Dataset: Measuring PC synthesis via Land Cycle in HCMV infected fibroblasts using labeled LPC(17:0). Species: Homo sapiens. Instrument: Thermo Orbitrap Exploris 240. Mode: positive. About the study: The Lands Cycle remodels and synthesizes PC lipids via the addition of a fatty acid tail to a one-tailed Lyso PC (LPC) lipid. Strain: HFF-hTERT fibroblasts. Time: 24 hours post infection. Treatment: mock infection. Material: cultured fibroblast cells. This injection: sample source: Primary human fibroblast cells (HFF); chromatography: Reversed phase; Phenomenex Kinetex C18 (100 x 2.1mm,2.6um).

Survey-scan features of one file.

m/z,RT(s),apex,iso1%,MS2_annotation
978.8481,674,1.1e6,68,
880.7177,678,3.5e6,63,
964.8107,678,2.6e6,70,
878.8172,684,1.3e6,55,C55H108NO6+
794.7234,684,1.3e6,48,
820.7390,690,1.7e6,58,TG 48:2; C51H94O6 [M+NH4]+
904.8327,691,1.3e6,63,C57H110NO6+
896.7701,692,4.3e6,67,TG 54:6; C57H98O6 [M+NH4]+
980.8636,692,2.8e6,63,
901.7254,692,1.2e6,63,C57H98O6 [M+Na]+
772.6968,694,1.3e6,55,
688.6028,695,1.2e6,50,
846.7545,697,1.5e6,57,TG 50:3; C53H96O6 [M+NH4]+
930.8482,697,1.3e6,62,
872.7702,706,5.0e6,64,
956.8638,706,3.5e6,64,
796.7389,706,2.3e6,60,TG 46:0; C49H94O6 [M+NH4]+
880.8327,706,1.8e6,65,C55H110NO6+
877.7254,706,1.3e6,62,
619.5424,706,1.5e6,45,
719.5736,707,4.6e6,59,
714.6184,708,1.1e7,58,CE 22:6; C49H76O2 [M+NH4]+
798.7123,708,8.6e6,56,
784.6968,708,1.5e6,61,
756.6655,708,1.1e6,57,
982.8793,709,3.6e6,63,
968.8636,709,1.1e6,59,
827.7098,710,1.3e6,58,C51H96O6 [M+Na]+
822.7545,711,6.0e6,60,
898.7855,711,5.9e6,60,TG 54:5; C57H100O6 [M+NH4]+
906.8482,711,3.6e6,65,
903.7408,711,1.4e6,60,C57H100O6 [M+Na]+
369.3516,713,6.6e6,28,
645.5580,713,4.5e6,49,
640.6027,713,3.4e6,50,
724.6966,713,3.3e6,55,
1268.1269,713,1.2e6,90,
690.6184,714,3.4e6,57,
774.7123,714,3.1e6,62,
695.5737,714,2.0e6,51,
848.7701,717,8.6e6,59,TG 50:2; C53H98O6 [M+NH4]+
932.8638,717,7.4e6,61,
853.7255,717,2.0e6,58,C53H98O6 [M+Na]+
922.7856,717,1.8e6,67,
918.8480,717,1.6e6,63,
1006.8794,717,1.3e6,70,
716.6340,719,5.6e6,58,
721.5893,719,2.2e6,56,
800.7279,719,3.6e6,60,
666.6183,721,5.8e6,52,
750.7123,721,4.4e6,62,
671.5739,721,4.0e6,54,
874.7858,724,8.8e6,61,
958.8794,724,6.2e6,62,
879.7410,724,2.2e6,62,C55H100O6 [M+Na]+
836.7701,724,1.8e6,54,
920.8637,724,1.4e6,59,
944.8637,724,1.4e6,59,
924.8012,724,1.5e6,65,TG 56:6; C59H102O6 [M+NH4]+
659.5737,728,1.5e6,45,
900.8013,729,6.3e6,62,
984.8950,729,3.9e6,65,
905.7566,729,1.5e6,68,
862.7858,729,1.4e6,59,TG 51:2; C54H100O6 [M+NH4]+
742.6497,729,1.1e6,61,
824.7702,731,5.1e6,58,
908.8638,731,3.7e6,63,
829.7256,731,1.2e6,66,
776.7280,734,2.3e6,54,
697.5894,734,1.2e6,52,
855.7411,736,2.6e6,59,
692.6340,736,2.2e6,52,
850.7858,736,1.7e7,60,
934.8794,736,8.1e6,64,
920.8637,736,1.8e6,67,
647.5736,737,4.6e6,49,
1272.1582,737,1.9e6,96,
726.7122,738,3.7e6,48,
642.6183,738,2.6e6,45,
1267.2029,738,2.4e6,94,
718.6497,738,1.9e6,61,CE 22:4; C49H80O2 [M+NH4]+
1298.1737,740,1.1e6,94,
881.7564,740,2.1e6,59,C55H102O6 [M+Na]+
1293.2187,740,1.3e6,103,
876.8013,742,2.1e7,65,TG 52:2; C55H102O6 [M+NH4]+
960.8950,742,7.4e6,65,
738.7122,742,1.7e6,60,
946.8793,742,1.7e6,78,
369.3515,742,3.5e7,30,
668.6339,742,2.8e7,49,CE 18:1; C45H78O2 [M+NH4]+
1319.2341,742,1.3e7,103,C90H160NO4+
752.7278,742,1.0e7,56,
1324.1895,742,3.8e6,102,
710.6809,742,1.4e6,56,
673.5892,743,1.0e7,50,
926.8169,745,1.7e6,61,TG 56:5; C59H104O6 [M+NH4]+
902.8170,747,1.2e7,63,TG 54:3; C57H104O6 [M+NH4]+
907.7721,747,2.1e6,68,
986.9105,748,6.5e6,68,
972.8950,748,1.7e6,67,
864.8014,749,1.3e6,57,TG 51:1; C54H102O6 [M+NH4]+
694.6497,750,3.7e6,50,
778.7436,750,3.4e6,63,
699.6054,750,2.3e6,52,C47H80O2 [M+Na]+
890.8170,753,1.1e6,61,TG 53:2; C56H104O6 [M+NH4]+
974.9097,753,1.1e6,59,
852.8015,757,4.0e6,56,
936.8951,757,3.2e6,68,
928.8326,757,1.0e6,73,TG 56:4; C59H106O6 [M+NH4]+
720.6655,759,2.0e6,54,
804.7593,759,1.8e6,59,
725.6208,759,1.2e6,56,
878.8172,761,7.7e6,58,TG 52:1; C55H104O6 [M+NH4]+
962.9107,761,4.8e6,67,
883.7723,761,1.9e6,56,C55H104O6 [M+Na]+
904.8327,766,6.1e6,63,TG 54:2; C57H106O6 [M+NH4]+
988.9263,766,4.1e6,69,
909.7879,766,1.3e6,63,
675.6051,767,2.9e6,50,
754.7436,767,2.1e6,53,
369.3516,767,3.1e6,30,C27H45+
696.6654,771,2.8e6,51,CE 20:1; C47H82O2 [M+NH4]+
780.7593,771,2.7e6,57,
701.6207,771,2.5e6,51,
930.8482,772,1.2e6,65,
880.8329,781,1.5e6,63,
964.9264,781,1.3e6,76,
990.9420,786,1.2e6,73,
748.6968,786,1.5e6,57,C51H90NO2+
906.8484,786,1.5e6,67,TG 54:1; C57H108O6 [M+NH4]+
832.7907,786,1.3e6,62,
808.7907,798,1.1e6,64,
729.6521,798,1.1e6,52,
860.8219,812,1.1e6,62,
776.7281,813,1.2e6,63,
752.7281,825,3.1e6,57,
757.6834,825,2.4e6,54,
369.3516,825,1.6e6,29,
836.8219,825,3.3e6,68,
780.7594,850,1.8e6,57,
864.8532,850,1.7e6,64,
369.3516,850,1.0e6,24,
785.7147,851,1.3e6,57,
399.1779,1064,2.2e6,-,
256.2635,1069,2.8e6,-,
492.4047,1069,2.5e6,33,
441.2248,1069,1.1e6,-,
391.2844,1069,2.4e6,-,
284.2948,1084,1.7e6,-,
394.2225,1105,1.1e6,-,
760.5856,1343,1.4e6,48,PC 34:1; C42H82NO8P [M+H]+
760.5854,1350,1.5e6,45,
257.2668,1622,1.2e6,-,
256.2634,1624,7.3e6,-,
284.2947,1635,6.5e6,19,
413.2663,1650,3.0e6,27,
391.2844,1652,7.8e6,27,
492.4047,1652,5.2e6,32,
478.3891,1652,1.0e6,28,
338.3418,1656,3.2e6,-,
